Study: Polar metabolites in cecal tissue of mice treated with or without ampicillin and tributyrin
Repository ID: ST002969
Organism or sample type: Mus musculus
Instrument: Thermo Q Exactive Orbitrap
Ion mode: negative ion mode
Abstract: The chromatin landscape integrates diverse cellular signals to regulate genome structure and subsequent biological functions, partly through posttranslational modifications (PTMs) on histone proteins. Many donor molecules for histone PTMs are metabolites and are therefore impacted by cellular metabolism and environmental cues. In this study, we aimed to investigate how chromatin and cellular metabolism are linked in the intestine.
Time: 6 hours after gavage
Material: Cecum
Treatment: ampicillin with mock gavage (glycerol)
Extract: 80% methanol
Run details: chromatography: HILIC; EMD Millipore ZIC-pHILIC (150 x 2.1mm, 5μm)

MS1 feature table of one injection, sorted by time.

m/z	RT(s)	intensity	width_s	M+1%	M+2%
85.004	288	4.2e4	7	-	-
112.041	288	3.7e4	5	-	-
261.007	288	3.5e4	7	-	-
588.331	288	3.1e5	11	37	-
508.340	288	2.8e5	13	27	-
570.342	288	2.3e5	9	27	-
604.326	288	2.2e5	11	32	-
577.375	288	1.9e5	14	52	-
483.116	288	1.8e5	18	-	-
438.271	288	1.7e5	9	27	-
518.362	288	1.5e5	11	32	-
546.393	288	1.4e5	16	32	-
496.274	288	1.2e5	11	-	-
459.251	288	8.3e4	5	42	-
628.326	288	8.0e4	11	-	-
590.347	288	7.6e4	11	-	-
866.556	288	7.2e4	22	-	-
611.379	288	6.1e4	9	-	-
482.120	288	6.0e4	9	-	-
461.267	288	5.8e4	9	-	-
612.388	288	5.0e4	13	-	-
518.325	288	4.4e4	9	-	-
520.341	288	4.2e4	9	-	-
725.388	288	3.8e4	7	-	-
162.903	290	2.9e5	7	-	-
234.064	290	2.6e5	9	-	-
279.614	290	2.0e5	7	-	-
164.900	290	2.0e5	5	-	-
302.599	290	1.9e5	7	-	-
243.044	290	1.8e5	7	-	-
202.054	290	1.7e5	9	20	-
157.087	290	1.7e5	9	-	-
96.009	290	1.5e5	198	-	-
329.233	290	1.3e5	7	-	-
242.070	290	1.1e5	13	-	-
239.140	290	1.0e5	363	-	-
234.044	290	9.5e4	7	-	-
203.093	290	8.5e4	7	-	-
175.098	290	7.6e4	7	-	-
127.001	290	7.5e4	11	-	-
254.080	290	7.2e4	5	-	-
211.055	290	6.8e4	11	-	-
199.098	290	6.3e4	9	-	-
218.086	290	5.9e4	7	-	-
163.040	290	5.7e4	5	-	-
218.049	290	5.5e4	11	-	-
289.129	290	5.1e4	9	-	-
211.061	290	5.0e4	7	-	-
152.072	290	4.9e4	11	-	-
361.202	290	4.8e4	9	-	-
259.119	290	4.4e4	9	-	-
227.056	290	3.9e4	9	-	-
253.217	290	3.8e4	20	-	-
327.218	290	3.3e4	9	-	-
211.097	290	3.3e4	7	-	-
512.269	290	2.8e5	11	38	-
461.250	290	2.7e5	7	55	-
531.299	290	2.5e5	9	41	-
554.312	290	2.5e5	11	32	-
506.325	290	2.1e5	9	37	-
463.265	290	1.7e5	9	42	-
511.273	290	1.5e5	7	-	-
524.334	290	1.5e5	9	-	-
593.406	290	1.2e5	11	-	-
570.311	290	1.0e5	9	36	-
678.399	290	1.0e5	9	-	-
468.250	290	1.0e5	9	-	-
490.330	290	9.6e4	9	-	-
552.367	290	8.7e4	11	-	-
492.310	290	8.4e4	13	36	-
606.205	290	7.6e4	7	-	-
609.365	290	7.6e4	13	-	-
542.311	290	7.3e4	7	-	-
552.309	290	7.2e4	9	-	-
586.315	290	6.7e4	11	-	-
443.174	290	6.6e4	9	-	-
451.165	290	6.4e4	7	-	-
820.513	290	6.3e4	11	-	-
591.353	290	6.2e4	11	-	-
794.499	290	6.0e4	9	-	-
606.340	290	5.9e4	13	-	-
607.421	290	5.8e4	13	48	-
439.161	290	5.3e4	9	-	-
471.312	290	5.0e4	11	-	-
451.090	290	4.9e4	18	-	-
487.306	290	4.6e4	9	-	-
613.334	290	4.5e4	9	-	-
447.311	290	4.4e4	11	-	-
870.623	290	4.1e4	38	-	-
551.304	290	3.4e4	9	-	-
375.185	292	2.8e5	9	19	-
112.986	292	2.5e5	101	-	-
173.009	292	2.3e5	7	-	-
228.160	292	2.2e5	7	-	-
164.035	292	2.2e5	5	-	-
220.077	292	2.1e5	7	-	-
173.046	292	2.1e5	9	-	-
83.014	292	2.0e5	9	-	-
256.086	292	2.0e5	11	25	-
201.077	292	1.9e5	9	-	-
